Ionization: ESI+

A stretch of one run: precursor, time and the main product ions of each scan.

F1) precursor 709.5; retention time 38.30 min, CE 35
579.6 2; 597.0 48; 597.7 100; 611.4 3; 691.3 3

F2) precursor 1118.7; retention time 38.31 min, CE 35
520.4 25; 609.7 95; 668.5 53; 987.7 73; 1000.6 100

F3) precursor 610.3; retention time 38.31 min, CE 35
195.1 15; 236.2 7; 365.2 12; 366.2 5; 368.1 10; 397.2 100; 398.3 23; 436.1 12; 437.2 3; 448.2 93; 449.3 22; 577.3 24; 578.4 7; 592.3 3

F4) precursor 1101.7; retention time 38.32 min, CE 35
339.2 6; 485.3 20; 486.2 9; 504.4 4; 607.3 12; 632.4 6; 647.3 30; 665.3 100; 891.6 12; 892.5 4; 970.4 5; 988.5 4; 1043.4 20; 1083.6 31

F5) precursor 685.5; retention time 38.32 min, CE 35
280.9 12; 317.5 17; 335.3 10; 349.1 10; 473.1 9; 525.3 18; 573.5 100; 587.5 16; 623.5 12; 626.4 7; 639.4 8; 641.7 13; 642.4 12; 667.4 22

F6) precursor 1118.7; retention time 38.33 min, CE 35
591.1 58; 620.5 40; 645.5 78; 666.1 27; 682.5 40; 777.5 17; 800.7 58; 852.0 37; 1034.8 29; 1087.2 100

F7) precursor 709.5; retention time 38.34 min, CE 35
523.4 3; 596.8 22; 597.5 100; 611.6 4; 691.4 6

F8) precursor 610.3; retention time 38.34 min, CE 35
195.1 14; 236.2 6; 365.2 13; 366.3 4; 368.2 10; 397.2 100; 398.3 25; 436.2 17; 437.3 3; 448.2 97; 449.2 25; 577.3 21; 578.3 9; 592.2 4

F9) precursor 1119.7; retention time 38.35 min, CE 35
586.4 30; 732.4 14; 765.5 14; 783.6 26; 796.4 51; 811.1 100; 877.8 44; 957.3 65; 1044.5 44; 1061.7 39; 1082.7 36; 1091.7 69

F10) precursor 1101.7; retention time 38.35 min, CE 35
339.3 4; 485.3 18; 486.3 8; 514.3 5; 607.3 8; 632.3 4; 647.3 26; 665.3 100; 891.4 6; 892.4 4; 970.4 5; 1043.4 14; 1073.5 4; 1083.6 26

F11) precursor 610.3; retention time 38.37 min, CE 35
195.1 15; 236.2 8; 365.2 12; 366.2 4; 368.2 9; 397.3 99; 398.4 22; 436.2 12; 437.3 3; 448.2 100; 449.3 24; 577.3 22; 578.4 8; 591.2 3

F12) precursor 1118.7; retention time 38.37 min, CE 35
359.2 12; 439.4 16; 475.2 25; 507.1 15; 577.3 16; 765.8 52; 838.8 100; 989.4 74; 1075.8 90

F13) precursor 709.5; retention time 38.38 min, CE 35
597.4 100

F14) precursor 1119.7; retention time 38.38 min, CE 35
534.8 90; 718.4 100; 726.2 27; 745.4 32; 762.4 36; 768.0 65; 777.4 43; 793.8 36; 810.7 10; 839.1 34; 939.6 20; 949.1 33; 1017.5 44; 1101.5 49

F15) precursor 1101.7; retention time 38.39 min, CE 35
339.2 6; 485.3 17; 486.2 6; 607.4 9; 632.2 5; 647.3 29; 665.2 100; 891.4 8; 892.4 6; 970.6 5; 988.5 5; 1043.6 15; 1073.4 4; 1083.7 33

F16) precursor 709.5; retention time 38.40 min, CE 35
579.5 2; 597.5 100; 691.3 3

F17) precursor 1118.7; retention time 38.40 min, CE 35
430.8 33; 675.8 27; 722.4 48; 729.6 50; 737.3 30; 989.8 100; 1091.8 53

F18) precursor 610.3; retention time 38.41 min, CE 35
174.2 4; 195.1 15; 236.2 8; 365.2 13; 366.2 5; 368.2 11; 397.2 97; 398.2 31; 436.2 14; 437.3 4; 448.2 100; 449.3 28; 577.3 22; 578.3 10

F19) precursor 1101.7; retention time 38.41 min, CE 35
339.3 6; 391.3 4; 485.3 24; 486.2 6; 607.5 6; 632.4 5; 647.3 26; 665.2 100; 891.4 6; 892.4 6; 970.6 6; 988.4 4; 1043.5 16; 1083.6 37

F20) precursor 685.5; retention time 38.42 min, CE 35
268.4 11; 317.3 17; 348.9 10; 369.5 10; 405.1 11; 423.1 10; 446.1 9; 517.2 13; 529.5 10; 569.4 8; 573.5 100; 587.4 21; 605.3 9; 667.2 15

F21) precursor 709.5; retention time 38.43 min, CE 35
596.6 17; 597.5 100; 691.5 4

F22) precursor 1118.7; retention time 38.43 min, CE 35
892.6 100; 943.8 53; 957.4 56; 1074.3 51; 1090.0 30; 1099.8 32; 1102.2 45

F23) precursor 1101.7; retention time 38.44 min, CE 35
339.1 4; 485.4 18; 486.3 8; 598.5 5; 607.3 11; 647.3 33; 664.7 7; 665.4 100; 891.4 9; 892.4 5; 970.4 9; 988.4 5; 1043.5 19; 1083.6 34

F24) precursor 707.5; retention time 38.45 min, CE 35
451.3 2; 473.4 3; 503.6 2; 521.6 4; 539.6 2; 559.4 2; 577.5 3; 595.5 100; 613.6 5

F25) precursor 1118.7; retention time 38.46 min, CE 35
485.4 44; 754.6 5; 785.9 8; 864.5 28; 880.5 14; 1091.3 100; 1092.1 10; 1100.6 4

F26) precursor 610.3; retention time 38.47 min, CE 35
195.2 15; 236.1 7; 365.2 11; 366.2 5; 368.2 12; 397.3 100; 398.3 26; 436.1 15; 437.3 3; 448.2 99; 449.3 24; 577.3 23; 578.4 9; 592.3 3

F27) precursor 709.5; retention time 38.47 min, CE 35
595.8 3; 596.5 8; 597.5 100; 611.5 2; 691.4 4

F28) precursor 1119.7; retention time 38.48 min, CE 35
487.8 65; 597.4 23; 649.4 28; 764.2 55; 799.5 54; 811.2 21; 813.3 44; 823.8 94; 828.1 100; 845.0 82; 957.3 29; 985.1 27; 1039.2 42; 1089.4 45

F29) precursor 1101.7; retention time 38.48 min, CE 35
339.1 4; 485.2 17; 486.2 10; 504.4 5; 607.3 9; 632.3 6; 647.2 30; 665.4 100; 891.3 7; 892.3 7; 970.5 7; 988.5 3; 1043.6 16; 1083.7 27

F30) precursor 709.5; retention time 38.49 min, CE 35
579.4 2; 597.4 100; 611.7 2; 691.4 3

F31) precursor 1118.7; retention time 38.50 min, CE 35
956.6 45; 962.9 7; 1038.6 46; 1044.3 37; 1061.7 27; 1072.6 12; 1086.8 100; 1100.9 27

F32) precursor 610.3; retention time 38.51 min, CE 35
195.1 16; 236.2 8; 365.2 13; 366.2 3; 368.2 11; 397.2 96; 398.2 26; 434.3 3; 436.2 15; 448.2 100; 449.2 22; 577.3 25; 578.3 6; 592.3 3

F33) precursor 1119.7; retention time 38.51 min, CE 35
346.6 31; 429.3 37; 598.6 35; 654.1 100; 880.3 15; 910.6 36; 919.4 80; 1008.3 78; 1090.4 41; 1091.2 75; 1093.0 29; 1097.2 45; 1101.5 42

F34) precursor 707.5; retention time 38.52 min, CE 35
521.5 3; 559.5 3; 595.6 100; 609.3 4; 613.4 6; 651.8 2

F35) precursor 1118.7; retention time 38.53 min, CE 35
610.2 93; 721.2 75; 907.4 100; 925.7 41; 1091.6 94

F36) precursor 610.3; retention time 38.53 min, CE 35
195.1 14; 236.1 8; 365.2 12; 366.2 6; 368.2 15; 397.2 95; 398.3 35; 436.2 15; 437.2 4; 448.2 100; 449.2 33; 577.3 22; 578.4 13; 592.2 4

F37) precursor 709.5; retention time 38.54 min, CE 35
579.2 3; 596.7 13; 597.5 100; 691.5 2

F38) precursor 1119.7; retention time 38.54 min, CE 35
542.0 23; 672.5 39; 722.6 36; 871.3 25; 873.9 39; 877.5 54; 887.5 15; 946.5 36; 957.6 47; 1000.2 88; 1008.7 49; 1090.9 100

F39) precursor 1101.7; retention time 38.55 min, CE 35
485.3 21; 486.3 8; 504.2 5; 607.2 11; 619.4 4; 632.2 4; 647.3 33; 665.2 100; 891.5 7; 892.4 10; 970.5 6; 988.4 6; 1043.4 18; 1083.7 32

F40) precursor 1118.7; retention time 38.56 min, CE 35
374.6 10; 453.5 16; 520.4 37; 610.4 8; 665.4 34; 702.4 25; 727.3 46; 734.4 17; 794.0 100; 833.0 37; 844.2 8; 938.2 23; 962.2 22; 1074.5 18

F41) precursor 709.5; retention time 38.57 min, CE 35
595.9 2; 596.7 16; 597.5 100; 611.5 2; 691.5 2

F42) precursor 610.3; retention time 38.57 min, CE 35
195.1 14; 236.2 9; 365.2 11; 366.3 5; 368.2 10; 397.3 96; 398.3 24; 436.1 14; 437.2 4; 448.2 100; 449.2 26; 577.3 24; 578.3 10; 592.3 4

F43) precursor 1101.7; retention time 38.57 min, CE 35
339.2 7; 485.3 17; 486.3 10; 504.3 6; 607.3 11; 647.3 30; 665.3 100; 859.3 3; 891.4 8; 892.3 4; 970.5 4; 988.4 4; 1043.6 16; 1083.6 25

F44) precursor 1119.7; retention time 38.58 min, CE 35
521.5 7; 665.2 10; 677.1 21; 785.6 31; 810.4 62; 837.3 56; 877.7 33; 957.4 100; 977.7 19; 995.5 10; 1110.5 5

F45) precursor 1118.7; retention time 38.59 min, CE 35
395.9 36; 663.3 18; 795.2 51; 948.8 100; 1052.6 80

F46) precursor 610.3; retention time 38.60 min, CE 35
174.1 3; 195.1 14; 236.3 8; 365.2 13; 366.2 5; 368.2 10; 397.2 100; 398.2 25; 436.1 15; 448.2 96; 449.2 25; 577.3 20; 578.2 9; 592.3 3

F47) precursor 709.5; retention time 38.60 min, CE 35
597.0 39; 597.6 100; 691.4 3

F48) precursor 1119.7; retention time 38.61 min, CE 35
430.4 12; 644.2 41; 777.2 57; 814.0 55; 816.2 29; 823.7 100; 866.8 36; 902.3 40; 935.5 61; 943.3 60; 957.0 46; 1008.9 44; 1089.4 94; 1091.8 26

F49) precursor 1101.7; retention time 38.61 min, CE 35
339.1 5; 485.3 18; 486.3 7; 504.3 7; 607.3 8; 647.4 26; 665.3 100; 745.3 5; 834.4 4; 891.4 8; 892.3 7; 970.6 6; 1043.4 16; 1083.6 39

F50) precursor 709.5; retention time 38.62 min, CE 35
597.4 100

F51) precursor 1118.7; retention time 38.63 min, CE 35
503.7 37; 666.2 80; 784.0 83; 798.4 44; 831.6 60; 1006.5 68; 1059.2 27; 1072.8 100; 1075.9 37

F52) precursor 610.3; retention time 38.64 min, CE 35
195.2 17; 236.2 7; 365.3 14; 366.2 5; 368.1 12; 397.3 100; 398.3 29; 434.1 3; 436.2 14; 437.3 4; 448.2 99; 449.3 27; 577.3 23; 578.4 9

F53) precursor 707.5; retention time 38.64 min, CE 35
521.3 2; 539.4 3; 577.4 3; 595.5 100; 609.5 3; 613.9 3; 689.5 5

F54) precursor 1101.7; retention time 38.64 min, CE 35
339.2 6; 485.3 20; 486.2 6; 514.3 4; 607.3 11; 632.3 4; 647.3 28; 665.2 100; 891.6 9; 892.4 7; 970.5 7; 988.4 5; 1043.5 18; 1083.6 29

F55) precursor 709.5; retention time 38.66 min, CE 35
579.6 2; 597.4 100; 691.3 2

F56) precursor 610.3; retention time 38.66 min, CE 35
195.1 14; 236.2 7; 365.2 10; 368.2 9; 369.3 3; 397.3 90; 398.4 26; 436.1 14; 437.2 4; 448.2 100; 449.2 26; 577.3 21; 578.4 10; 592.3 3

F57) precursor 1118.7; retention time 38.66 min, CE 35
475.1 44; 648.0 37; 682.1 13; 833.6 100; 956.6 54; 962.8 28; 995.4 49; 1007.2 62; 1100.6 49

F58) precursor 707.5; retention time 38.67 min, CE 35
539.5 3; 577.6 2; 595.5 100; 613.5 8; 689.3 3

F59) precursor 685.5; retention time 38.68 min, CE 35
259.4 16; 275.6 13; 358.6 17; 401.1 17; 404.9 16; 517.6 18; 531.5 30; 553.1 26; 572.7 34; 573.4 100; 587.3 18; 602.2 21; 630.5 21; 667.3 33

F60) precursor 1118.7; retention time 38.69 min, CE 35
608.5 79; 610.2 27; 650.1 15; 667.4 72; 668.6 31; 944.4 25; 956.5 21; 989.5 51; 1042.9 100

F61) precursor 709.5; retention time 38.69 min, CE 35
596.3 6; 597.5 100; 691.2 2

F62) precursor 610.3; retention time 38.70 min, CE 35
195.2 14; 224.2 3; 236.2 8; 365.2 11; 366.2 5; 368.2 10; 397.3 100; 398.3 25; 436.1 13; 437.3 4; 448.2 98; 449.2 24; 577.2 22; 578.4 10

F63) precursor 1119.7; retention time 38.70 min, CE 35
448.1 22; 580.4 40; 653.7 100; 682.3 88; 734.0 44; 780.9 24; 930.4 43; 957.4 49; 962.7 29; 981.6 60; 1008.4 26; 1065.5 21; 1091.5 56; 1092.6 26

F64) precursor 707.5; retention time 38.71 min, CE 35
521.4 2; 539.4 4; 595.5 100; 613.5 6; 689.5 4

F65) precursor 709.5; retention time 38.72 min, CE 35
597.4 100; 611.5 2; 691.2 2

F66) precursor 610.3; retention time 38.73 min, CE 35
195.1 14; 236.2 8; 365.2 11; 366.2 4; 368.2 11; 397.2 97; 398.4 24; 434.2 3; 436.2 14; 448.2 100; 449.2 23; 577.3 23; 578.4 8; 592.3 3

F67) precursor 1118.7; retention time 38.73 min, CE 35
498.4 100; 544.5 46; 598.6 64; 729.4 95; 790.5 74; 907.7 25; 985.8 19; 1008.7 35; 1087.0 37; 1091.7 17

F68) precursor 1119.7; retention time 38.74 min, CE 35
461.6 16; 795.4 68; 796.2 57; 811.1 73; 945.9 16; 969.5 60; 1008.1 50; 1008.9 66; 1021.5 16; 1073.8 34; 1101.2 100

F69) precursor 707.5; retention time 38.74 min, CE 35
301.4 2; 445.9 2; 521.4 3; 539.4 2; 559.7 2; 573.6 3; 577.4 3; 595.5 100; 609.5 4; 613.5 9; 689.5 2

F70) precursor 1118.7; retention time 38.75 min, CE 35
601.5 17; 794.9 24; 881.5 29; 902.4 12; 938.4 58; 969.8 100; 1008.5 37; 1060.3 25; 1078.2 92; 1091.3 100

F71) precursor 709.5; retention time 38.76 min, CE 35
317.2 2; 596.4 9; 597.5 100; 691.4 4

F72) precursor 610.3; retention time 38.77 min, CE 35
195.2 15; 236.2 8; 365.2 12; 366.3 5; 368.2 12; 397.3 100; 398.3 31; 436.1 15; 437.3 4; 448.2 94; 449.2 25; 577.2 23; 578.4 10; 592.3 4

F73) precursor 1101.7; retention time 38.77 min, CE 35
339.3 4; 485.3 21; 486.3 4; 504.3 6; 607.3 10; 647.3 29; 665.3 100; 891.4 6; 892.5 5; 970.5 7; 988.3 6; 1043.4 16; 1073.5 5; 1083.6 25

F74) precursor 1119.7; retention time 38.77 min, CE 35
530.5 55; 607.5 24; 655.5 12; 795.1 13; 796.7 38; 832.6 56; 877.4 100; 957.3 64; 1023.6 26; 1028.5 66; 1057.7 25; 1075.9 21; 1089.3 33; 1091.7 40

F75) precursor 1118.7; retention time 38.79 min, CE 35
610.1 47; 675.6 40; 795.0 27; 840.4 36; 866.7 100; 892.6 50; 910.2 43; 962.7 22; 1006.6 56; 1091.6 30; 1098.5 15

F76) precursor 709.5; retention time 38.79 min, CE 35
523.4 3; 561.6 3; 595.6 2; 596.5 6; 597.5 100; 691.3 3

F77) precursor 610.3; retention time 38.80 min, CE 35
195.1 15; 236.2 8; 365.3 12; 366.3 5; 368.2 11; 397.2 96; 398.2 24; 434.3 3; 436.2 12; 437.3 3; 448.2 100; 449.2 22; 577.3 23; 578.3 9

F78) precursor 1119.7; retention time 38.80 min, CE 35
558.4 92; 598.1 100; 650.4 21; 695.1 63; 722.5 67; 780.6 91; 812.1 67; 916.8 95; 949.1 20; 1008.6 87

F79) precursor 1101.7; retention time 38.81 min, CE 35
339.2 6; 485.3 18; 486.4 8; 607.4 11; 647.3 29; 664.7 8; 665.3 100; 834.3 4; 891.3 7; 892.4 7; 970.4 8; 988.5 4; 1043.4 17; 1083.5 31

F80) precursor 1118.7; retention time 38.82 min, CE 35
681.4 29; 779.6 56; 962.8 96; 1018.0 53; 1089.7 100; 1091.7 93

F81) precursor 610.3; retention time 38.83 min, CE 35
195.1 15; 236.3 6; 365.3 13; 366.3 4; 368.2 12; 397.3 100; 398.3 27; 434.2 3; 436.2 15; 448.2 98; 449.2 25; 577.3 22; 578.3 9; 592.2 4

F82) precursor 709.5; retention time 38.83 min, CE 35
596.6 15; 597.5 100; 691.3 2

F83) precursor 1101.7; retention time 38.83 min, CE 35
339.2 6; 485.3 18; 486.2 9; 607.4 9; 647.3 33; 665.2 100; 834.2 3; 891.4 7; 892.4 6; 970.2 3; 988.6 4; 1043.4 22; 1073.5 4; 1083.6 34

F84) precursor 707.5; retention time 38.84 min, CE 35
301.6 2; 451.1 3; 521.6 4; 577.5 4; 595.5 100; 613.6 3; 689.3 3

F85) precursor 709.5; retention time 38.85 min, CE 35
597.4 100; 691.4 2

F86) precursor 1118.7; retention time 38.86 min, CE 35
776.2 63; 780.0 26; 840.1 27; 857.5 99; 1008.1 49; 1089.1 17; 1092.1 100; 1100.0 62

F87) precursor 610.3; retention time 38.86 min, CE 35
195.1 15; 236.2 8; 365.2 11; 366.2 5; 368.2 11; 369.2 3; 397.2 94; 398.3 25; 436.2 13; 448.2 100; 449.2 20; 577.3 22; 578.4 8; 592.3 3

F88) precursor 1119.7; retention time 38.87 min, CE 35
602.5 14; 610.3 69; 611.2 31; 652.5 20; 763.1 14; 764.3 68; 833.4 26; 838.9 22; 877.8 95; 944.7 17; 948.3 12; 1000.6 41; 1001.4 100; 1074.7 20

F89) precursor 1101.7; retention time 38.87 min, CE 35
339.2 5; 485.3 20; 486.2 7; 607.3 8; 632.4 3; 647.3 29; 665.3 100; 891.5 8; 892.4 7; 970.5 5; 988.5 6; 1043.3 15; 1073.4 5; 1083.6 36

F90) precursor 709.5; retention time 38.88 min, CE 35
596.7 11; 597.5 100; 611.3 2

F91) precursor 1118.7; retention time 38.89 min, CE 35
756.0 26; 768.6 17; 1101.2 100
